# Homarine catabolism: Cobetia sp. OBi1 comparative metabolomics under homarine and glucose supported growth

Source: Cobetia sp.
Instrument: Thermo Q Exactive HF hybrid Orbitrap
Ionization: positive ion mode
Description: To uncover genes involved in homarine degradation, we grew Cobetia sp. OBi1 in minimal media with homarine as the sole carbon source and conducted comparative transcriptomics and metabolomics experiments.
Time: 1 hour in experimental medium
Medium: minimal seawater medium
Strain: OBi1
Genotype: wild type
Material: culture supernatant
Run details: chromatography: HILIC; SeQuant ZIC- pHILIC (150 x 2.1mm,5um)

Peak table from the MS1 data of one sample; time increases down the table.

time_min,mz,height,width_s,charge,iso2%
0.04,71.050,1.0e5,37,-,-
0.09,128.144,1.4e5,4,-,-
0.09,123.092,1.3e5,3,-,-
0.09,153.103,1.1e5,4,-,-
0.09,136.087,1.0e5,5,-,-
0.09,154.087,1.0e5,5,-,-
0.11,73.040,1.3e5,45,-,-
0.11,67.042,1.1e5,5,-,-
0.11,227.520,9.0e4,8,-,-
0.11,101.108,8.1e4,5,-,-
0.11,167.082,7.7e4,6,-,-
0.11,91.042,7.6e4,10,-,-
0.11,68.050,6.9e4,7,-,-
0.11,123.939,5.8e4,4,-,-
0.11,150.128,3.7e4,7,-,-
0.13,388.212,5.4e4,11,-,-
0.13,228.233,4.8e4,18,-,-
0.13,156.139,4.1e4,10,-,-
0.14,133.134,9.1e4,4,-,-
0.14,268.155,9.1e4,13,-,-
0.14,436.343,8.9e4,46,-,-
0.14,365.104,5.6e4,7,-,-
0.14,211.108,5.0e4,9,-,-
0.14,165.991,3.8e4,23,-,-
0.16,136.022,1.3e5,21,-,-
0.16,283.144,1.2e5,8,-,-
0.16,178.987,9.5e4,30,-,-
0.16,312.230,7.3e4,9,-,-
0.16,410.162,7.1e4,6,-,-
0.16,156.991,5.6e4,17,-,-
0.16,408.146,4.8e4,6,-,-
0.16,119.061,4.4e4,19,-,-
0.17,139.988,1.4e5,8,-,-
0.17,358.202,9.8e4,26,-,-
0.17,257.153,8.9e4,8,-,-
0.17,286.118,8.3e4,23,-,-
0.17,363.088,7.7e4,5,-,-
0.17,336.327,6.0e4,87,-,-
0.17,286.213,4.6e4,33,-,-
0.17,420.215,4.0e4,9,-,-
